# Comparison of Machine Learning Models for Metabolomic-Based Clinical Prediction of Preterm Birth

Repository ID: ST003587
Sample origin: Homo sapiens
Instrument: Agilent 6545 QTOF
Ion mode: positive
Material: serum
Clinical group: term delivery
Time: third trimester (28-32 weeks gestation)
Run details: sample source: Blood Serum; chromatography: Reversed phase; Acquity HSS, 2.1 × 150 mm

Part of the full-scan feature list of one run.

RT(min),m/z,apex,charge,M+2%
13.91,243.884,1.4e3,-,-
13.98,284.910,1.1e3,-,-
14.05,460.268,5.4e2,-,-
14.07,617.474,2.9e3,1,10
14.07,542.477,1.9e3,1,-
14.07,274.273,5.7e2,-,-
14.07,427.245,5.0e2,-,-
14.08,640.549,6.9e2,1,-
14.08,541.382,6.0e2,-,-
14.08,341.198,6.6e2,-,-
14.08,450.211,5.6e2,-,-
14.08,90.976,5.3e2,-,-
14.09,382.224,1.0e3,-,-
14.17,413.323,3.1e3,-,-
14.24,105.953,8.5e2,-,-
14.26,146.980,3.0e3,-,-
14.40,413.265,1.9e3,1,-
14.42,436.341,7.1e2,-,-
14.45,103.955,1.8e3,-,-
14.47,393.296,1.3e3,1,-
14.49,118.122,3.0e3,-,-
14.50,224.164,5.5e2,-,-
14.55,585.269,2.5e3,1,-
14.55,584.261,5.7e2,-,-
14.58,551.630,5.3e2,-,-
14.67,338.341,2.2e3,1,-
14.70,286.906,1.4e3,-,-
14.70,187.983,7.7e2,-,-
14.71,285.911,5.7e2,-,-
14.71,185.989,1.1e3,-,-
14.72,188.978,9.8e2,-,-
14.73,114.956,2.7e3,-,-
14.73,176.953,5.4e2,-,-
14.74,116.952,1.2e3,-,-
14.74,84.945,1.2e3,-,-
14.74,128.963,1.0e3,-,-
14.74,87.936,8.9e2,-,-
14.74,133.930,1.4e3,-,-
14.74,75.945,6.5e2,-,-
14.74,147.952,6.2e2,-,-
14.75,245.880,1.9e3,-,-
14.75,91.008,1.3e3,-,-
14.75,111.020,9.8e2,-,-
14.75,125.972,5.5e2,-,-
14.75,162.945,5.4e2,-,-
14.75,85.941,2.2e3,-,-
14.75,160.949,1.4e3,-,-
14.75,174.956,8.7e2,-,-
14.75,244.885,8.3e2,-,-
14.75,78.999,8.0e2,-,-
14.75,138.980,7.3e2,-,-
14.75,113.947,6.5e2,-,-
14.75,116.972,5.9e2,-,-
14.75,102.954,5.7e2,-,-
14.76,203.971,2.2e3,-,-
14.76,142.991,1.5e3,-,-
14.76,92.503,9.8e2,-,-
14.76,139.987,3.8e3,-,-
14.76,70.991,3.2e3,-,-
14.76,126.967,2.2e3,-,-
14.76,101.964,1.8e3,-,-
14.76,141.983,1.3e3,-,-
14.76,117.959,1.0e3,-,-
14.76,135.926,7.4e2,-,-
14.77,115.964,2.6e3,-,-
14.77,124.964,1.7e3,-,-
14.77,92.006,8.2e2,-,-
14.77,252.973,5.8e2,-,-
14.77,57.934,6.6e2,-,-
14.82,281.247,1.9e3,1,-
14.82,317.268,9.6e2,-,-
14.83,299.258,5.2e2,-,-
14.92,653.427,1.7e3,1,-
14.92,614.534,7.8e2,1,-
14.93,619.490,2.7e3,1,-
14.94,655.424,7.0e2,1,-
15.06,441.297,5.3e2,-,-
